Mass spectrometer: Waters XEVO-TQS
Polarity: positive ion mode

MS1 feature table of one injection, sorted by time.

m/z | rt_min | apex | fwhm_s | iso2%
687.203 | 0.09 | 1.3e7 | 8 | -
488.261 | 0.13 | 1.3e7 | 7 | -
571.411 | 0.20 | 1.3e7 | 10 | -
140.329 | 0.20 | 1.2e7 | 10 | -
181.111 | 0.22 | 1.5e7 | 15 | -
487.941 | 0.24 | 1.4e7 | 20 | -
488.389 | 0.27 | 1.5e7 | 23 | -
488.581 | 0.27 | 1.3e7 | 12 | -
687.139 | 0.27 | 1.3e7 | 8 | -
761.003 | 0.31 | 1.3e7 | 27 | -
267.794 | 0.38 | 1.3e7 | 16 | -
536.333 | 0.40 | 1.5e7 | 9 | -
833.970 | 0.42 | 1.4e7 | 13 | -
831.410 | 0.42 | 1.3e7 | 20 | -
833.522 | 0.44 | 1.6e7 | 25 | -
833.842 | 0.44 | 1.6e7 | 11 | -
761.067 | 0.44 | 1.5e7 | 23 | -
401.971 | 0.44 | 1.4e7 | 15 | -
402.548 | 0.44 | 1.3e7 | 19 | -
488.133 | 0.44 | 1.2e7 | 11 | -
181.175 | 0.47 | 1.4e7 | 10 | -
612.441 | 0.47 | 1.3e7 | 20 | -
180.919 | 0.47 | 1.3e7 | 7 | -
180.855 | 0.47 | 1.3e7 | 9 | -
488.453 | 0.47 | 1.3e7 | 5 | -
180.983 | 0.49 | 1.5e7 | 10 | -
833.906 | 0.49 | 1.5e7 | 23 | -
371.116 | 0.49 | 1.3e7 | 13 | -
536.205 | 0.71 | 1.7e7 | 92 | -
612.377 | 0.71 | 1.6e7 | 40 | -
487.941 | 0.71 | 1.6e7 | 95 | -
325.985 | 0.73 | 1.6e7 | 15 | -
757.355 | 0.75 | 1.6e7 | 157 | -
686.819 | 0.75 | 1.5e7 | 49 | -
488.453 | 0.75 | 1.4e7 | 11 | -
760.555 | 0.78 | 1.4e7 | 11 | -
570.707 | 0.80 | 1.7e7 | 40 | -
460.608 | 0.80 | 1.6e7 | 144 | -
536.269 | 0.80 | 1.6e7 | 44 | -
488.325 | 0.80 | 1.5e7 | 14 | -
401.907 | 0.84 | 1.4e7 | 8 | -
326.626 | 0.84 | 1.3e7 | 13 | -
687.075 | 0.84 | 1.3e7 | 5 | -
513.673 | 0.85 | 1.5e7 | 10 | -
331.555 | 0.85 | 1.3e7 | 15 | -
542.606 | 0.89 | 1.6e7 | 170 | -
488.005 | 0.89 | 1.5e7 | 14 | -
326.561 | 0.89 | 1.5e7 | 7 | -
239.754 | 0.91 | 1.6e7 | 25 | -
686.563 | 0.91 | 1.3e7 | 8 | -
268.562 | 0.91 | 1.3e7 | 16 | -
402.099 | 0.93 | 1.6e7 | 28 | -
570.771 | 0.93 | 1.5e7 | 22 | -
760.619 | 0.93 | 1.4e7 | 22 | -
362.794 | 0.93 | 1.4e7 | 28 | -
488.261 | 0.95 | 1.5e7 | 19 | -
687.011 | 0.96 | 1.4e7 | 23 | -
349.095 | 0.98 | 1.7e7 | 235 | -
349.223 | 0.98 | 1.6e7 | 199 | -
349.351 | 0.98 | 1.4e7 | 26 | -
760.683 | 0.98 | 1.4e7 | 10 | -
686.947 | 0.98 | 1.3e7 | 15 | -
761.131 | 0.98 | 1.2e7 | 8 | -
349.031 | 1.00 | 1.6e7 | 238 | -
348.903 | 1.00 | 1.5e7 | 199 | -
535.501 | 1.00 | 1.5e7 | 25 | -
393.137 | 1.00 | 1.4e7 | 9 | -
460.672 | 1.00 | 1.3e7 | 24 | -
833.906 | 1.02 | 1.6e7 | 87 | -
348.839 | 1.02 | 1.6e7 | 14 | -
570.835 | 1.02 | 1.4e7 | 13 | -
402.548 | 1.02 | 1.3e7 | 13 | -
541.902 | 1.04 | 1.4e7 | 37 | -
181.111 | 1.07 | 1.4e7 | 15 | -
325.985 | 1.07 | 1.3e7 | 7 | -
370.988 | 1.09 | 1.4e7 | 12 | -
686.883 | 1.11 | 1.5e7 | 39 | -
569.939 | 1.11 | 1.4e7 | 28 | -
180.855 | 1.13 | 1.4e7 | 12 | -
536.333 | 1.13 | 1.3e7 | 12 | -
570.003 | 1.15 | 1.7e7 | 116 | -
488.069 | 1.15 | 1.3e7 | 15 | -
488.389 | 1.15 | 1.3e7 | 8 | -
760.939 | 1.18 | 1.4e7 | 45 | -
267.794 | 1.20 | 1.5e7 | 35 | -
180.919 | 1.20 | 1.4e7 | 45 | -
181.047 | 1.20 | 1.4e7 | 9 | -
833.842 | 1.22 | 1.6e7 | 52 | -
542.670 | 1.22 | 1.4e7 | 4 | -
488.133 | 1.22 | 1.3e7 | 12 | -
415.286 | 1.22 | 1.3e7 | 28 | -
305.692 | 1.24 | 1.5e7 | 158 | -
488.325 | 1.24 | 1.3e7 | 23 | -
570.771 | 1.26 | 1.5e7 | 73 | -
686.563 | 1.26 | 1.5e7 | 31 | -
834.098 | 1.26 | 1.3e7 | 19 | -
612.441 | 1.26 | 1.3e7 | 11 | -
760.491 | 1.27 | 1.6e7 | 180 | -
686.947 | 1.27 | 1.4e7 | 12 | -
371.180 | 1.27 | 1.4e7 | 11 | -
